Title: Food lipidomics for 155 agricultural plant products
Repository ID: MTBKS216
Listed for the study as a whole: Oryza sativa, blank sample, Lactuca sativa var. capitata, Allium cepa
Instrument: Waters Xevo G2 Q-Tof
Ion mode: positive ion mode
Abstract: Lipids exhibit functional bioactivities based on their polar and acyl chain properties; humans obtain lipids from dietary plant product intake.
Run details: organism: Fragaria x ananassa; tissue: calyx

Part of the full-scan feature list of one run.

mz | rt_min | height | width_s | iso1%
998.800 | 5.77 | 5.4e2 | 4 | -
129.102 | 5.77 | 4.3e2 | 7 | -
1072.771 | 5.77 | 4.2e2 | 2 | -
779.554 | 5.77 | 4.1e2 | 7 | -
219.176 | 5.77 | 4.0e2 | 3 | -
442.464 | 5.77 | 3.4e2 | 3 | -
842.683 | 5.78 | 1.6e3 | 2 | 55
815.636 | 5.78 | 1.2e3 | 5 | 78
149.022 | 5.78 | 1.0e3 | 2 | -
785.670 | 5.78 | 9.7e2 | 3 | -
663.623 | 5.78 | 7.7e2 | 3 | -
709.601 | 5.78 | 7.6e2 | 2 | -
710.661 | 5.78 | 6.6e2 | 2 | -
710.626 | 5.78 | 6.5e2 | 4 | -
962.766 | 5.78 | 6.4e2 | 5 | -
787.605 | 5.78 | 6.3e2 | 4 | -
895.531 | 5.78 | 4.5e2 | 2 | -
828.642 | 5.78 | 3.2e2 | 2 | 60
526.522 | 5.78 | 1.9e3 | 13 | 39
873.566 | 5.78 | 8.5e2 | 7 | -
710.477 | 5.78 | 7.2e2 | 19 | -
768.659 | 5.78 | 5.9e2 | 5 | -
786.689 | 5.78 | 5.8e2 | 3 | -
765.608 | 5.78 | 5.7e2 | 2 | -
642.572 | 5.78 | 5.4e2 | 2 | -
734.628 | 5.78 | 4.7e2 | 1 | -
684.586 | 5.78 | 3.8e2 | 3 | -
905.694 | 5.78 | 3.6e2 | 4 | -
533.462 | 5.78 | 3.2e2 | 3 | -
586.521 | 5.79 | 1.3e3 | 5 | -
567.532 | 5.79 | 8.3e2 | 2 | -
688.492 | 5.79 | 8.2e2 | 3 | 39
556.526 | 5.79 | 7.5e2 | 2 | -
749.621 | 5.79 | 7.1e2 | 4 | -
762.597 | 5.79 | 4.0e2 | 3 | -
827.616 | 5.79 | 4.0e2 | 2 | -
539.511 | 5.79 | 1.3e3 | 2 | 51
709.624 | 5.79 | 1.3e3 | 4 | -
798.636 | 5.79 | 8.6e2 | 2 | -
905.712 | 5.79 | 5.8e2 | 4 | -
628.553 | 5.79 | 4.7e2 | 4 | -
125.106 | 5.79 | 3.6e2 | 9 | -
889.572 | 5.80 | 1.6e3 | 8 | -
842.695 | 5.80 | 1.5e3 | 8 | -
510.492 | 5.80 | 7.6e2 | 6 | -
733.661 | 5.80 | 6.7e2 | 5 | -
710.493 | 5.80 | 5.8e2 | 5 | -
896.678 | 5.80 | 5.4e2 | 5 | -
519.508 | 5.80 | 4.5e2 | 4 | -
868.708 | 5.80 | 4.3e2 | 3 | -
183.144 | 5.80 | 4.3e2 | 4 | -
907.534 | 5.81 | 5.5e2 | 3 | -
997.811 | 5.81 | 4.4e2 | 14 | -
407.369 | 5.81 | 3.9e2 | 3 | -
924.730 | 5.82 | 5.3e2 | 9 | -
167.032 | 5.82 | 5.1e2 | 16 | -
904.570 | 5.82 | 4.8e2 | 4 | -
740.612 | 5.83 | 1.5e3 | 12 | -
547.466 | 5.83 | 1.3e3 | 3 | 42
1081.807 | 5.83 | 1.0e3 | 6 | -
147.930 | 5.83 | 8.0e2 | 18 | -
1169.853 | 5.83 | 7.5e2 | 4 | -
1075.699 | 5.83 | 7.0e2 | 3 | -
805.622 | 5.83 | 6.3e2 | 7 | -
1054.595 | 5.83 | 5.4e2 | 3 | -
1073.705 | 5.85 | 1.4e3 | 6 | -
1140.832 | 5.85 | 8.1e2 | 4 | -
501.467 | 5.87 | 1.1e3 | 6 | -
1123.821 | 5.87 | 8.4e2 | 4 | -
830.689 | 5.89 | 1.8e3 | 7 | -
409.382 | 5.89 | 1.4e3 | 12 | -
640.595 | 5.89 | 1.2e3 | 10 | -
518.467 | 5.89 | 8.6e2 | 7 | -
579.532 | 5.89 | 8.2e2 | 13 | -
642.589 | 5.89 | 4.5e2 | 13 | -
839.671 | 5.92 | 1.7e3 | 9 | -
909.745 | 5.92 | 1.1e3 | 9 | -
712.486 | 5.92 | 8.2e2 | 18 | 44
826.687 | 5.92 | 7.9e2 | 9 | -
690.503 | 5.92 | 7.4e2 | 21 | -
170.129 | 5.92 | 6.8e2 | 17 | -
714.503 | 5.92 | 6.4e2 | 29 | -
770.646 | 5.92 | 5.6e2 | 12 | -
128.108 | 5.92 | 4.5e2 | 11 | -
949.757 | 5.92 | 3.3e2 | 14 | -
688.489 | 5.96 | 1.0e3 | 10 | -
887.528 | 5.96 | 9.2e2 | 6 | -
758.568 | 5.96 | 7.1e2 | 10 | -
151.075 | 5.96 | 5.4e2 | 21 | -
759.661 | 5.96 | 3.9e2 | 14 | -
771.666 | 5.96 | 3.9e2 | 13 | -
535.504 | 5.99 | 1.3e3 | 11 | -
745.602 | 5.99 | 8.0e2 | 15 | -
597.563 | 5.99 | 5.7e2 | 10 | -
559.463 | 5.99 | 4.4e2 | 14 | -
912.727 | 6.02 | 1.2e3 | 10 | -
898.728 | 6.02 | 1.2e3 | 11 | -
913.707 | 6.02 | 8.5e2 | 12 | -
203.181 | 6.02 | 4.9e2 | 14 | -
870.703 | 6.02 | 4.3e2 | 25 | -
